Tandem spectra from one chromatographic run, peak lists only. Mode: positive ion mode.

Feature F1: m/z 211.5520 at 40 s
84.9585 16
97.0288 27
98.9751 100
98.9952 16
102.9679 16
110.9762 47
112.9909 17
119.0187 21
124.9908 21
128.9846 29
143.0006 25
152.9878 25
161.0100 16
170.9932 32

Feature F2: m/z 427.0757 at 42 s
124.9885 14
140.9858 21
143.0001 19
158.9980 34
170.9986 27
185.0137 13
189.0072 12
198.0060 14
201.0067 23
205.0009 14
219.0164 19
261.0266 67
279.0380 100
359.2468 13

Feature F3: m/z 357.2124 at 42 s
84.0805 24
85.0839 19
101.0209 12
129.1024 100
130.1024 13
139.0765 12
142.0273 13
147.9802 14
182.0296 19
192.0514 13
223.1129 15
240.1339 23
256.1598 21
258.1430 30

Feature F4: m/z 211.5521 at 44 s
97.0281 26
98.9753 100
104.9565 20
110.9749 41
116.9839 27
124.9920 33
128.9880 26
133.9786 24
138.9632 19
140.9856 23
152.9890 20
158.9958 21
162.9945 21
165.0097 18

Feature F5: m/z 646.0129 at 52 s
145.0471 9
178.8884 11
229.0489 9
313.0675 9
316.0219 8
329.0022 10
329.0410 9
365.1022 10
403.3708 9
473.5601 9
473.8716 9
495.8216 9
534.9678 9
644.0130 100

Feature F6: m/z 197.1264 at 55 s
85.0301 11
98.0605 16
116.9310 14
120.9561 26
121.9514 10
138.9513 42
154.0726 14
156.9698 23
157.9606 31
158.9711 29
174.9751 100
175.9751 16
176.9797 26
194.9411 12

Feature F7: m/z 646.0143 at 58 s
225.0859 8
229.0308 8
318.9971 8
320.0667 9
355.0542 8
365.1085 13
377.7950 8
412.4682 8
507.1590 9
519.9841 8
524.8138 8
574.7813 9
597.7534 8
644.0107 100

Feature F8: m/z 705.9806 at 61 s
135.0067 9
186.0847 7
275.9726 8
365.1075 29
366.1075 11
393.1873 9
456.8309 10
600.8143 8
602.0233 14
602.0684 9
622.0262 10
644.0095 100
645.0104 15
705.9763 26

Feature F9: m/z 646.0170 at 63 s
261.9780 8
288.7992 8
310.0220 7
317.0971 7
369.9007 8
386.9256 8
426.0874 8
449.6832 8
453.1465 8
453.9127 8
522.8531 7
626.2695 9
644.0073 100
644.0842 7

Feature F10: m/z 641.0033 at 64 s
143.0264 47
297.0630 45
307.9464 46
334.9630 43
368.8751 49
384.9145 46
397.0757 43
408.9555 50
456.0285 49
473.8933 53
505.7814 58
545.0797 48
602.0293 100
603.0092 70

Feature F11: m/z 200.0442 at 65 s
77.0389 18
97.0272 14
106.9898 17
120.9525 27
122.9485 32
138.9556 39
141.9586 16
143.0121 18
152.9550 20
156.9679 50
174.9769 100
175.9778 17
176.9815 23
194.9921 26

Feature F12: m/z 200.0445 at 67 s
116.9319 16
120.9533 33
122.9486 22
123.9506 18
138.9607 38
140.9608 16
148.9879 14
156.9624 77
158.9683 32
174.9746 100
175.9734 26
176.9791 23
192.9803 20
194.9917 24

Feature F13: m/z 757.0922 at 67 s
136.0728 12
140.0631 6
379.4312 5
404.8574 3
483.5486 3
490.4930 3
502.2914 3
513.9866 3
521.4631 4
622.0314 5
644.0101 100
644.1075 6
645.0157 14
646.0107 3

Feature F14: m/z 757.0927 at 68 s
49.9113 4
136.0730 21
137.0746 7
275.0554 3
279.0358 5
346.0255 4
450.4465 4
463.7232 4
495.8611 3
514.8838 4
644.0082 100
644.1108 4
644.1639 4
645.0102 11

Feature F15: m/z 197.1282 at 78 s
106.9923 12
118.9197 13
120.9556 15
120.9961 13
135.9457 24
138.9518 78
156.9640 89
157.9601 14
158.9681 14
169.0157 12
170.9621 16
174.9742 100
175.9731 16
192.9844 17

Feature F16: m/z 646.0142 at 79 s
158.0483 8
279.0358 8
341.4187 9
382.2088 8
450.9402 8
462.2643 8
480.4065 10
524.8368 8
539.8940 9
551.4517 7
637.7132 8
644.0073 100
644.0859 12
646.0154 10

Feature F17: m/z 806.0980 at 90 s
184.0620 6
185.0422 5
185.0785 100
186.0810 20
473.8976 5
548.8267 5
580.5674 5
581.1710 6
610.8643 5
618.7308 6
626.2147 5
644.0091 79
645.0099 17
670.8887 5

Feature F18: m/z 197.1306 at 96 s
78.9878 9
115.0087 10
116.9771 15
118.9211 11
120.9519 15
122.9501 10
138.9519 21
140.9594 12
156.9650 49
158.9690 16
166.9572 10
174.9734 100
175.9706 14
176.9776 20

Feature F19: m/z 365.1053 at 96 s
109.1004 8
141.0507 9
178.9842 8
182.0342 10
239.1340 11
254.8777 15
275.1524 12
316.9734 12
323.8742 15
327.0645 9
331.8742 9
339.2113 12
346.9041 10
365.1043 100

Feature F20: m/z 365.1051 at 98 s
85.0484 10
133.0094 10
188.9184 11
203.0531 12
250.8788 17
254.9569 11
258.1536 11
286.8937 10
323.2231 10
331.2081 11
336.8794 11
347.0936 16
347.1320 15
365.1060 100

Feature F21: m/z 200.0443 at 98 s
84.9599 12
106.9915 17
116.9744 50
120.9524 18
122.9456 16
124.9974 34
138.9519 55
140.9597 35
156.9709 37
157.9794 12
158.9704 27
174.9748 100
176.9801 33
194.9866 17

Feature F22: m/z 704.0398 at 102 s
183.1542 6
186.0847 7
188.2440 7
348.0139 8
437.8494 7
513.7386 6
535.3862 6
596.7430 7
602.0261 12
622.0343 8
644.0060 100
645.0104 31
645.4217 6
646.0176 6

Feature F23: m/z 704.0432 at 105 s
185.0099 9
377.2082 9
425.8291 9
471.4042 10
471.9870 9
495.8079 10
512.7572 13
518.8248 9
521.7766 9
521.9083 10
602.0200 23
644.0089 100
645.0110 21
678.0131 9

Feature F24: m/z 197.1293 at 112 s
107.0072 13
107.0545 14
120.9532 28
134.9429 18
138.9525 74
139.9503 14
154.9746 13
156.9665 32
158.9677 17
170.9684 13
174.9735 100
175.9674 13
176.9754 37
192.9839 21

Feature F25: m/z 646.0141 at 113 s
314.9520 9
441.2084 7
457.7790 8
460.3899 8
462.0036 9
476.3543 8
482.4346 7
507.5263 10
513.2882 9
515.8810 7
526.8104 8
550.7171 7
644.0100 100
646.0116 18

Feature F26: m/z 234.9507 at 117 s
144.9897 11
150.9610 18
157.9708 12
158.9116 13
178.9283 17
180.9189 18
184.9740 12
185.0531 12
188.1268 12
198.9294 18
208.0835 12
216.9389 19
222.9379 13
234.9493 100

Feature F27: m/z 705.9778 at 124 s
86.9101 8
86.9230 7
348.8567 8
386.0776 9
395.9437 9
396.0386 8
463.8300 8
484.9004 8
549.3625 9
602.0287 21
606.7738 8
644.0074 100
645.0160 10
705.9703 32

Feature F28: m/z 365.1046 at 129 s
97.9478 9
193.9488 10
202.0122 10
231.0631 11
233.0722 8
292.8469 9
299.0915 14
299.1843 9
305.8964 13
326.8920 9
327.8811 10
341.2378 12
347.0941 11
365.1042 100

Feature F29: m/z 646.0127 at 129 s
168.0635 11
252.9550 12
310.0816 10
380.3652 11
385.2853 11
387.8727 10
401.7837 10
406.8118 10
443.2152 10
461.7988 11
463.9418 10
468.8225 10
644.0115 100
646.0032 17

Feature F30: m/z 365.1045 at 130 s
143.0027 12
148.9370 12
203.0484 15
212.9211 12
248.0124 12
281.1084 15
288.8958 12
302.8919 13
321.3912 14
323.7940 14
341.2429 12
343.2321 12
350.8820 12
365.1060 100

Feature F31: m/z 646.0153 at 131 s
97.0311 11
200.0392 10
279.8633 10
312.8777 9
312.9550 9
316.6584 9
337.2006 10
353.8606 9
358.9154 11
381.9058 9
449.8267 11
454.7984 9
487.5128 11
644.0095 100

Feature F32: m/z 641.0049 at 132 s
126.0531 54
168.0660 56
302.7362 51
337.1093 56
417.8716 56
417.9529 55
427.3193 54
433.9359 51
446.8669 50
452.6642 52
468.2587 61
481.1432 60
602.0276 100
622.0213 94

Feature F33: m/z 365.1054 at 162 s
84.9586 9
90.1249 8
173.9669 8
185.0152 8
291.8917 8
297.8928 8
299.8998 8
305.8501 9
316.8600 9
330.3887 8
337.2034 8
341.2389 10
347.0986 11
365.1055 100

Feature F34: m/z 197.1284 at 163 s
115.0555 13
116.9320 15
120.9536 33
122.9483 23
127.0885 13
134.9370 14
138.9544 53
140.9578 17
152.9520 17
156.9660 23
163.9706 12
174.9734 100
176.9786 34
192.9860 12

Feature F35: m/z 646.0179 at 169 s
143.0836 10
165.0185 10
214.7777 11
329.9216 11
383.4341 11
428.4585 12
440.3949 10
455.5110 12
522.8171 10
578.5530 12
610.7373 11
622.0281 12
644.0097 100
644.1452 16

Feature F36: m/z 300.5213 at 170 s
112.0907 18
115.0838 22
130.0864 22
147.1117 21
169.1093 15
169.1352 17
172.1041 14
180.0781 17
186.1319 14
197.1039 100
198.1071 23
214.1298 54
230.9294 16
285.2030 15

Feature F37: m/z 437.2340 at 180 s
91.0407 13
121.1034 11
182.0209 12
194.9107 15
255.9548 12
307.2529 12
313.2366 11
338.9113 13
339.8561 11
374.8378 13
378.8704 15
400.4143 11
414.1135 11
437.2346 100

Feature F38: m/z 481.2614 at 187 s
167.0909 8
193.0983 8
201.0471 9
202.1074 12
266.9858 8
276.9711 8
331.9902 9
335.9135 9
343.9065 9
359.0036 11
390.2881 8
415.9723 8
429.2407 9
481.2610 100

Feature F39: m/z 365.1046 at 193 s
128.0226 9
197.9670 9
225.0564 8
249.9039 8
275.1553 12
277.1531 8
281.1552 8
281.1775 9
303.0642 8
314.3728 9
324.3740 8
335.9499 12
347.0903 10
365.1030 100

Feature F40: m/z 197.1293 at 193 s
74.9284 12
96.9920 13
107.0093 12
120.9560 13
138.0647 14
138.9614 33
154.0751 16
156.9665 44
165.0677 13
172.9982 11
174.9764 100
175.9701 20
176.9790 25
194.9909 18

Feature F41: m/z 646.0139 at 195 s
115.0855 11
219.1493 12
244.0993 10
310.9119 10
380.8656 10
420.9985 11
459.4397 10
487.8731 11
492.2737 11
533.9021 10
543.1187 9
573.7817 11
574.7534 10
644.0075 100

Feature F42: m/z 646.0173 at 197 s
123.1221 11
138.0541 15
181.1182 11
355.1820 11
384.9070 10
385.2542 11
405.2101 12
438.9570 10
516.3422 10
528.7701 11
532.3179 12
533.3247 18
627.2258 12
644.0103 100

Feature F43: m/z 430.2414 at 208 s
99.0472 9
115.0385 26
123.1181 21
159.0648 37
160.0683 9
176.0951 7
216.1237 100
217.1267 12
242.1349 9
283.2120 6
287.1699 7
368.8921 7
395.1648 6
430.2369 11

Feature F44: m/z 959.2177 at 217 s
86.0963 7
138.0565 6
143.1202 5
171.1190 5
183.1494 17
184.1575 5
189.1254 6
211.1449 31
286.1754 100
287.1790 13
385.2402 11
386.2378 5
854.3796 7
859.3972 5

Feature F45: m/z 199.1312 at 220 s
98.1032 13
106.9907 18
108.0708 14
134.9398 14
138.9548 44
139.9620 21
140.9557 18
154.0701 15
156.9624 48
157.9601 16
158.9650 23
174.9752 100
175.9739 15
176.9756 39

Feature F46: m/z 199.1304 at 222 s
107.0437 14
116.9826 14
120.9569 24
122.9524 15
134.9429 21
138.9530 46
140.9610 30
148.0940 15
156.9661 69
158.9728 46
174.9743 100
175.9742 19
176.9774 84
194.9915 27

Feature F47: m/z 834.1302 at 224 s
138.0559 3
183.1435 3
211.0925 3
213.1096 100
214.1136 11
215.1144 4
239.0753 2
474.2828 3
531.7772 3
584.4824 2
624.8276 2
632.7682 3
644.0079 73
645.0167 9

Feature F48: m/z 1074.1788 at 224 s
110.0742 6
128.0405 8
129.0728 6
183.1500 15
211.1435 33
213.1085 8
286.1752 100
287.1757 19
365.1118 7
385.2494 6
812.6819 7
839.8362 8
853.8044 8
868.7622 6

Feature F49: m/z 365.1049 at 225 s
140.9892 9
143.0954 13
150.0598 11
160.0161 12
188.9169 17
229.0741 11
240.0414 10
249.9982 9
269.9201 11
293.9398 10
308.9054 10
347.1001 11
351.8926 12
365.1045 100

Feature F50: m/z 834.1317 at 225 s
104.0543 9
113.0690 8
133.0598 14
168.0660 8
211.0879 10
213.1101 100
214.1124 27
361.4014 8
421.2552 9
644.0057 79
645.0051 13
655.2971 8
692.7194 9
760.4567 8

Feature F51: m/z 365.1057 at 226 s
147.0435 10
203.0447 11
229.0851 10
232.9433 10
268.8957 11
271.8800 11
272.8852 11
295.8241 10
297.8962 11
303.8786 11
317.2122 16
339.8596 11
353.3820 11
365.1044 100

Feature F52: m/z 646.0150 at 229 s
198.0872 11
214.0849 13
379.1333 14
379.2882 13
406.9000 11
434.9503 13
452.8209 14
457.8136 14
462.7775 13
472.2764 13
512.9283 12
567.9158 13
622.0342 13
644.0051 100

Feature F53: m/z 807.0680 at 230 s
86.0947 22
159.1117 24
171.0808 17
183.1496 38
187.1064 17
189.1224 17
211.1453 21
213.1593 21
286.1753 100
287.1725 14
598.0748 14
620.7452 12
644.0054 16
761.3272 13

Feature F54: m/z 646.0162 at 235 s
279.0359 17
319.1891 11
321.0503 12
372.8582 11
388.3896 12
435.7126 11
437.9703 11
456.8101 12
459.8487 19
481.0997 11
518.0327 13
535.7039 12
550.3322 11
644.0102 100

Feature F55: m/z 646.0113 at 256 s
136.0822 16
200.0506 13
241.0714 13
277.1366 13
311.1538 13
384.8564 17
387.8572 15
389.7190 12
448.3063 14
514.4874 14
521.1732 15
525.2928 12
531.3376 12
644.0080 100

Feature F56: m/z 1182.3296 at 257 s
157.1320 24
185.1301 70
197.1239 36
298.2113 100
299.2170 31
365.1047 24
426.2329 26
636.3642 26
784.9336 27
785.4583 24
849.9730 26
862.4679 26
1143.6573 38
1144.6462 20

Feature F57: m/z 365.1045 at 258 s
95.0849 11
134.9445 14
168.0842 12
202.1281 11
212.9192 14
229.0611 11
292.8980 11
297.9032 11
304.2289 11
305.0963 20
322.8827 11
343.3906 11
359.2433 16
365.1047 100

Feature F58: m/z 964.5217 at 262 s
197.1281 23
217.1348 19
226.1187 100
227.1257 20
245.1284 25
294.1793 29
328.1688 39
339.2023 55
454.2635 32
458.2755 19
507.2204 62
732.3242 22
906.9921 21
960.4817 18

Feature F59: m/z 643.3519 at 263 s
120.0806 94
129.1015 100
185.0910 93
185.1164 67
217.1326 88
226.1175 92
245.1244 75
304.6833 65
427.8457 76
441.4844 71
481.8196 64
484.8569 85
512.9734 68
607.6656 65

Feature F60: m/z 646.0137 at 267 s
115.0833 10
116.0694 10
138.0566 12
197.0758 10
214.1722 11
244.0869 12
279.0368 16
342.1062 12
358.9344 14
417.8434 11
432.8229 12
440.8395 11
507.9120 11
644.0113 100

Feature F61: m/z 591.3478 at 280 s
105.0708 8
233.1334 11
234.1325 11
277.9248 7
278.1897 100
279.0342 10
279.1956 7
319.8859 9
370.8767 7
432.4387 8
436.8466 9
450.4935 7
468.3194 7
515.2183 7

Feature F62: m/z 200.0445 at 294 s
84.9770 12
120.9529 9
127.0394 12
130.0822 10
134.9389 16
138.9512 12
148.9008 9
152.9561 33
156.9621 32
158.9651 23
174.9736 100
175.9743 18
176.9754 18
177.9763 11

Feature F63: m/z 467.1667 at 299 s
186.9211 10
189.0169 11
211.9583 11
268.0614 10
313.1980 11
328.9404 11
329.8977 12
332.1569 10
336.8323 15
345.8114 12
373.9455 11
377.3668 10
451.1794 14
467.1655 100

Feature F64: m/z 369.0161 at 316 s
183.0680 68
191.9607 19
201.0772 36
219.0897 44
232.9859 23
237.1015 100
238.0990 30
254.8745 18
285.1172 22
293.9399 24
297.9866 18
306.9079 19
340.1676 20
367.1073 47

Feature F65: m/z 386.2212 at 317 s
183.0694 54
184.0710 8
201.0798 54
219.0907 66
235.0611 5
237.1005 100
238.1027 9
239.1044 5
255.1142 5
258.0781 8
260.1177 6
261.1134 5
273.0827 10
363.2049 10

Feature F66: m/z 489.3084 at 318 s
175.0936 12
183.0698 35
201.0791 48
202.0800 20
219.0909 71
220.0972 20
234.9258 17
237.1003 100
238.1076 12
319.1395 15
346.1979 13
363.1997 29
397.8448 15
446.8485 15

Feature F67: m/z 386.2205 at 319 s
165.9955 6
183.0695 79
184.0714 11
201.0811 52
202.0846 6
217.0488 9
219.0902 63
235.0629 9
237.1006 100
255.1114 14
260.1172 7
271.9260 6
273.0801 12
307.8646 7

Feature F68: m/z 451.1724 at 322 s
237.1003 11
283.9052 7
300.8979 7
319.9250 7
331.2119 10
341.2328 8
351.8744 7
368.8811 8
389.8486 7
393.9965 7
396.9178 7
405.9346 7
414.4091 7
451.1736 100

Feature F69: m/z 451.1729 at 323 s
202.1112 7
215.1800 10
229.0762 7
270.0053 7
271.1923 8
298.0852 8
298.7754 7
309.9628 7
311.1293 8
326.8275 9
341.2391 8
393.8661 9
394.2173 8
451.1718 100

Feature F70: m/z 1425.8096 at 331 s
183.1484 59
211.1440 43
226.1189 100
323.1706 32
327.1668 39
409.2634 30
436.2532 87
440.2438 23
511.2859 54
598.2994 47
624.3687 36
640.8854 23
1059.6178 22
1190.1636 23

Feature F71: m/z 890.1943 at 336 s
120.0818 5
199.1095 6
211.1400 5
226.1182 13
269.1718 25
270.1772 5
331.1723 6
353.2244 6
450.2976 5
484.7862 5
623.0535 5
644.0087 100
645.0148 14
707.8913 5

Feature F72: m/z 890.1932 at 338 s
84.0801 5
86.0948 3
110.0694 3
155.0811 3
182.1295 3
183.1483 4
211.1494 3
269.1721 43
270.1746 10
444.2314 3
470.2486 3
644.0103 100
645.0099 19
725.4470 3

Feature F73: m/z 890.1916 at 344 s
101.0695 2
136.0761 3
181.0952 2
183.1452 3
226.1192 4
269.1719 100
270.1748 12
271.1810 3
285.1265 2
437.2511 2
607.3229 2
644.0102 76
645.0121 10
646.0112 3

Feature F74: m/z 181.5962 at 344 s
88.0182 10
95.0843 11
98.9754 24
100.9331 9
105.0307 27
112.9902 20
113.9644 8
121.0203 8
121.0706 9
123.0803 9
131.0004 100
139.9339 10
149.0121 26
167.0328 12

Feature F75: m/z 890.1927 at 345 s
126.0576 3
129.1020 3
138.0519 3
183.1473 3
211.1422 3
226.1163 4
245.1270 3
269.1724 100
270.1773 16
445.2473 3
640.8801 3
642.5721 3
644.0118 45
645.0113 12

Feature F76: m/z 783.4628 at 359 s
116.0707 9
125.0286 9
184.0759 16
419.7718 8
437.1945 100
438.1927 17
439.2045 8
485.7942 8
518.7753 9
581.2244 9
598.4495 8
641.1974 8
706.5273 8
725.6931 8

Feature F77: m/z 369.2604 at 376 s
110.9751 8
172.9522 13
175.0017 8
178.1742 10
192.9581 10
240.0986 12
247.1244 9
265.1288 9
319.1947 10
320.1918 9
337.2119 8
363.0894 8
367.2463 26
369.2607 100

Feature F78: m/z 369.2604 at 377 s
107.0833 14
123.1222 13
136.9311 19
157.9310 16
192.9602 15
208.9334 14
228.9783 13
247.1247 14
265.1315 22
287.2375 12
296.8784 14
329.8840 16
367.2404 47
369.2583 100

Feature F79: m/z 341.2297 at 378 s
118.9193 13
136.9316 36
154.9380 25
210.9667 17
211.0988 76
228.9754 19
229.1121 82
230.1147 22
240.9974 14
247.1209 100
248.1233 35
265.1333 54
269.9204 19
337.2044 15

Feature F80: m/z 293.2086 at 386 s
98.9760 14
112.0287 33
112.9913 19
131.0017 100
149.0115 59
167.0222 11
223.0495 59
239.1319 37
240.1334 15
247.1246 11
257.1419 79
258.1443 8
275.1530 84
276.1542 20

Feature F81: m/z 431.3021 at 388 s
112.0283 100
121.0328 11
131.0010 35
149.0117 21
203.1118 52
223.0486 61
224.0500 7
239.1322 9
257.1422 11
275.1533 22
293.1628 10
294.1952 20
331.1781 25
349.1895 18

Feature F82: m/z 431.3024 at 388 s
112.0278 100
121.0324 8
131.0013 30
149.0114 20
167.0210 7
203.1109 28
223.0490 44
239.1301 6
257.1418 10
275.1528 35
276.1562 7
294.1941 13
331.1788 15
349.1894 14

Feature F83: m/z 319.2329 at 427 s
93.0693 8
166.1047 6
175.1466 5
239.1352 50
240.1463 7
257.1490 51
258.0678 6
258.1501 10
275.1593 100
276.1586 13
279.0598 7
293.1719 25
294.1735 7
319.2326 56

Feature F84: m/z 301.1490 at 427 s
136.9349 16
149.0525 14
154.9471 14
190.9644 22
222.9943 14
228.9878 25
235.0699 35
239.1376 24
248.9473 15
253.0783 19
257.1473 60
271.0924 22
275.1609 69
301.1482 100

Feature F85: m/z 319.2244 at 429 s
131.0420 23
149.0520 16
153.0235 15
215.0222 18
222.9885 17
235.0639 22
239.1309 56
253.0758 18
257.1412 100
258.1469 16
272.0881 21
275.1527 76
276.1537 17
297.0709 17

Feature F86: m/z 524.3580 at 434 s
86.0950 8
104.1044 20
112.0284 4
124.9966 10
166.0593 4
184.0693 100
185.0731 6
226.0320 4
285.2804 4
341.2997 12
342.3019 4
506.3498 5
507.3407 5
524.3586 12

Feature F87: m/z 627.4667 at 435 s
112.0255 10
121.0303 1
130.9983 1
217.1226 17
223.0438 5
303.1776 1
322.2189 14
322.7206 9
323.2209 3
325.2287 100
326.2308 18
327.2332 2
359.2018 3
377.2132 2

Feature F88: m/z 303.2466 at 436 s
81.0691 39
85.1027 21
93.0692 16
95.0835 100
97.0986 16
109.0987 76
111.1158 16
123.1140 60
137.1275 18
151.1429 16
211.1999 68
212.2057 26
229.2104 53
285.2333 39

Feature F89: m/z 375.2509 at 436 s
91.0636 8
103.0209 8
105.0694 8
127.0350 8
163.1498 8
182.1472 8
184.0754 15
267.1661 9
275.1418 8
287.1469 9
303.1860 15
326.1921 10
331.2233 12
375.2504 100

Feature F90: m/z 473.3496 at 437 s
95.0840 14
112.0276 100
121.0325 13
131.0016 26
149.0124 14
217.1288 65
223.0491 68
224.0529 8
267.1635 14
285.1761 14
303.1838 41
322.2258 33
322.7252 24
359.2095 29

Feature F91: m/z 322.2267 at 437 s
95.0850 12
103.0232 15
112.0272 44
121.0371 14
131.0014 100
149.0120 33
167.0233 14
223.0485 52
225.1104 14
267.1640 35
285.1723 57
286.1804 14
303.1837 74
304.1899 31

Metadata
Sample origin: Homo sapiens
Acquired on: maXis
Preparation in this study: Breast milk extracted with different solvents; C18 reversed-phase UHPLC, Bruker maXis Impact, positive mode LC-MS/MS.
Sample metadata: material: breast milk; method: C18 RP-UHPLC, positive mode, maXis Impact
Project: Breast Milk metabolomics - Solvent Screen
